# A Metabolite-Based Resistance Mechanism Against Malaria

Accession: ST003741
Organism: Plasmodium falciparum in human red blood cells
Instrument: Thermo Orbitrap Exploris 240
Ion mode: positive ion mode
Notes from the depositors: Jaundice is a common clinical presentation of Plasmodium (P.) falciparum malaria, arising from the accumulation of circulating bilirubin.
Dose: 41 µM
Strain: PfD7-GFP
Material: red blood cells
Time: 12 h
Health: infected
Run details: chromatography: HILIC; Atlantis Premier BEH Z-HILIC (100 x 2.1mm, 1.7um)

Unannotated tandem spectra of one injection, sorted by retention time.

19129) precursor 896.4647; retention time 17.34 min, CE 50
414.9816; 560
650.2188; 605
654.3663; 686
767.4430; 1000
772.4255; 869
830.7975; 827

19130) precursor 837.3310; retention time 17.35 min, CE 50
110.0712; 1000
129.1022; 463
187.1399; 284
200.0676; 310

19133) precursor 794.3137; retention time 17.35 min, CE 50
84.0809; 584
110.0714; 1000
392.2694; 458
662.8566; 520

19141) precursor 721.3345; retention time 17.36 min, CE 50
721.3821; 1000
1055.5847; 498

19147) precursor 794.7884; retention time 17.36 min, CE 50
86.0962; 958
239.2163; 1000
314.7461; 988
348.0851; 827

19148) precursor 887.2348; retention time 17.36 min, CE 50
110.0715; 1000
120.0807; 507
129.1025; 436
383.8972; 406
449.7524; 302
585.4309; 346
747.1751; 401

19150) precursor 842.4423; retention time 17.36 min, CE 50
498.9749; 641
794.7920; 666
838.2788; 1000
840.1219; 884

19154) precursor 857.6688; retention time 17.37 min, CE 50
710.7415; 1000

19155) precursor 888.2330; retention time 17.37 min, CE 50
1316.4884; 714
1471.8153; 776
1529.6372; 909
5342.9966; 1000

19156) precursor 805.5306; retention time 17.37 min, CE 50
754.1123; 1000

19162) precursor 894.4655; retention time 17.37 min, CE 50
621.3315; 853
702.0453; 798
732.4062; 751
767.4484; 1000
837.8677; 896
879.7429; 930

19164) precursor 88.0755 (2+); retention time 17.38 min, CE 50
43.0179; 225
48.3400; 72
56.4494; 63
70.0650; 473
88.0756; 1000
123.7354; 67

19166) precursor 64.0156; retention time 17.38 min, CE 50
40.2754; 963
56.4161; 1000

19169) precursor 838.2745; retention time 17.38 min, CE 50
110.0714; 1000
147.4355; 352
178.3342; 334
514.5449; 393

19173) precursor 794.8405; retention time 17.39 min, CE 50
110.0715; 1000
122.9067; 707
221.0364; 787
415.4622; 935
508.7068; 742
535.2537; 804
748.1467; 782

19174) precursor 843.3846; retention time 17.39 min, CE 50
495.2592; 560
497.2019; 561
506.7572; 571
654.3582; 1000
687.2327; 559

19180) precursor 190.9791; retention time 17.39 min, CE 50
94.2165; 285
95.1824; 278
105.9631; 1000
133.0171; 301
136.4174; 316
145.9046; 269

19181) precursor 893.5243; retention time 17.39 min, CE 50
453.2397; 459
506.7993; 593
541.2593; 543
767.4415; 1000

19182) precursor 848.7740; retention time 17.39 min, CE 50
400.4600; 834
402.5276; 639
421.1188; 710
452.2333; 680
464.0269; 691
475.8688; 1000
503.6949; 731
509.8102; 759
516.1387; 852
522.3081; 709
550.2854; 716
558.8757; 765
571.4236; 792
587.3346; 908
607.4637; 724
677.6562; 878
680.4116; 881
690.2253; 844
745.1547; 790
806.8968; 865

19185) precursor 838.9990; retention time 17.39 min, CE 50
107.0991; 265
110.0713; 1000
120.0810; 404
129.1028; 536
275.8244; 294
464.9978; 262
499.4715; 260
796.7579; 297

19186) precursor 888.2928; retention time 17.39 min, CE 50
405.3906; 1000
466.4357; 723

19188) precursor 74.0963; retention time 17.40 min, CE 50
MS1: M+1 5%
46.0651; 112
74.0964; 1000

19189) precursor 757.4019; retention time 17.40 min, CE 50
405.8760; 563
553.3109; 675
654.3609; 1000
751.6599; 781

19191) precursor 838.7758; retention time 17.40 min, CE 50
92.1693; 283
110.0715; 1000
120.0811; 702
129.1025; 500

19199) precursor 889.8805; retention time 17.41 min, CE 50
405.2234; 827
543.2042; 891
582.4240; 929
631.6687; 870
654.3693; 1000

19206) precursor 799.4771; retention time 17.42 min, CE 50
480.0362; 988
553.3073; 1000

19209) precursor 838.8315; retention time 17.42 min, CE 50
110.0715; 1000
129.1029; 376
161.6357; 318
176.3865; 301
309.4287; 349

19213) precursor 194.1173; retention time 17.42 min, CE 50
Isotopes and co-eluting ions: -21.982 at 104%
50.9200; 105
58.0650; 166
107.0495; 141
135.0442; 1000
194.1180; 482

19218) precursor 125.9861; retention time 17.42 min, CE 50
84.9595; 608
92.9359; 487
108.0443; 1000

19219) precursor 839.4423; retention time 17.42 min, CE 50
101.8601; 295
110.0713; 1000
110.9081; 268
120.0813; 472
159.8811; 356
200.0556; 315
309.1099; 352
361.3210; 276
499.8887; 307

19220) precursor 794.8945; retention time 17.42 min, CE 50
103.4984; 902
110.2219; 1000
632.1620; 1000

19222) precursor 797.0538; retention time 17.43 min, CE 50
400.1649; 362
412.2202; 271
466.2829; 324
467.1884; 420
553.3112; 352
554.2833; 303
592.3130; 244
654.3566; 1000
655.3759; 317
693.3756; 385
693.8987; 339
750.4387; 328
767.4424; 853
768.4566; 353
772.4252; 483
791.4120; 480

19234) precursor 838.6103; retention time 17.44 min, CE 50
110.0704; 1000
120.0810; 777
270.0093; 628
508.3882; 560
536.8771; 667

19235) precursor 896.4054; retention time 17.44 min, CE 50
481.1091; 782
524.8239; 774
588.3680; 1000
708.9321; 940

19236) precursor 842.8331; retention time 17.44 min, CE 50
642.3112; 1000

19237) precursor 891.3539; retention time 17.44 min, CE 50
422.7831; 356
466.2785; 457
467.1844; 362
472.2700; 315
477.2496; 320
497.2112; 293
553.3099; 436
573.3003; 303
654.3574; 892
713.9346; 356
737.3998; 322
749.4266; 412
767.4454; 1000
769.0847; 354
775.4357; 387
820.4783; 562

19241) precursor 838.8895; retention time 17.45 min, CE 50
110.0714; 1000
194.1409; 371
342.6899; 281
363.8231; 287

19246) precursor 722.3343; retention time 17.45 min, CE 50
100.0083; 446
110.0713; 1000
141.0885; 391
222.9755; 397
407.2492; 413
475.8861; 375
510.2238; 565

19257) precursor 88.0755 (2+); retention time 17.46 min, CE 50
43.0177; 272
45.0656; 54
53.6940; 52
61.2882; 60
65.2950; 62
70.0651; 629
76.2408; 56
88.0756; 1000
141.1482; 70

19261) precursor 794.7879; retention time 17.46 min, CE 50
110.0708; 851
113.0942; 949
689.5424; 1000
729.8486; 877

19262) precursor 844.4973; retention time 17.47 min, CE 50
521.7216; 1000
689.0356; 875

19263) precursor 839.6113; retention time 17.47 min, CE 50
97.4050; 571
110.0717; 1000
228.4337; 660
307.4226; 592
538.0289; 633
565.3847; 710

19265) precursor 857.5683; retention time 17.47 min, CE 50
500.2058; 924
689.8193; 1000

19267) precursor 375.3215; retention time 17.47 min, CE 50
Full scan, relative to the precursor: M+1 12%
64.7815; 798
102.1192; 780
246.9241; 1000
338.2724; 722

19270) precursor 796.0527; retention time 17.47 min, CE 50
84.0809; 487
86.0960; 530
110.0715; 1000
144.9188; 393

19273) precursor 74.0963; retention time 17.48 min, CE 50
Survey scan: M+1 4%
46.0651; 107
74.0964; 1000

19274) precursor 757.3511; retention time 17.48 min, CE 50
536.7973; 816
553.3098; 800
654.3632; 882
757.3622; 1000

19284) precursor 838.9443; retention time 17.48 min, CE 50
88.8928; 737
94.1172; 1000
110.0709; 786
120.0813; 893
121.9912; 752
137.1657; 886
204.1157; 850
250.3090; 758
395.8217; 941
469.5087; 812
710.6735; 894

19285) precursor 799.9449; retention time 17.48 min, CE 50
769.8693; 1000

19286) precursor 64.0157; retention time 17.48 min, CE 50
46.7476; 921
53.0867; 877
55.2264; 813
55.8738; 1000

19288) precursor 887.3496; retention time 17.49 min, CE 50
110.0722; 1000
130.0393; 698
435.6757; 808
750.4068; 816
796.0869; 751

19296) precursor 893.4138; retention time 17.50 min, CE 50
1105.5541; 940
1466.8890; 787
4521.7437; 1000

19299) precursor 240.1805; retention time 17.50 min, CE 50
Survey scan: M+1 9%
94.1264; 1000
134.9400; 901
135.8940; 962
150.9945; 996

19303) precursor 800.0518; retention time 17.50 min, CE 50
400.5648; 804
426.5686; 894
428.1655; 923
453.2390; 827
462.6813; 890
490.6370; 821
515.3714; 829
568.8203; 921
632.6780; 858
651.8574; 969
671.6864; 937
676.7671; 829
704.2416; 831
710.8421; 921
716.0961; 839
723.3354; 1000
775.5737; 817

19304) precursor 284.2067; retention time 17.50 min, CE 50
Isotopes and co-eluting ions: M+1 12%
56.6327; 858
72.3830; 963
89.2954; 899
90.8972; 1000
106.3217; 930
255.1510; 901

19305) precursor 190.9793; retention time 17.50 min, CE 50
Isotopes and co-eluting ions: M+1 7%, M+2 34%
50.5607; 682
50.7065; 666
52.1324; 780
60.9031; 744
100.2951; 752
105.9633; 1000
147.4466; 694
161.9903; 700

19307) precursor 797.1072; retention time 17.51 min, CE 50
553.2877; 639
654.3599; 914
656.3692; 706
767.4430; 1000

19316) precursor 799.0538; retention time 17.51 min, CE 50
407.9619; 828
409.8640; 1000
426.3100; 851
427.1639; 802
440.4860; 700
444.7642; 768
480.0107; 744
480.5027; 727
480.8146; 756
496.4455; 898
519.8076; 844
534.8851; 889
564.6048; 868
568.3245; 720
580.2113; 819
580.9321; 757
601.9427; 805
715.2545; 803
747.5022; 943

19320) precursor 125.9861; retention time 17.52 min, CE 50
40.3204; 551
40.5938; 500
45.5909; 486
50.7103; 494
55.3098; 496
58.4079; 485
66.9064; 480
70.5105; 453
74.7402; 493
84.6431; 449
108.0448; 1000

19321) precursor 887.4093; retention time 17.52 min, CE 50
106.7373; 897
141.3679; 804
187.2043; 806
414.5104; 1000
771.9813; 880
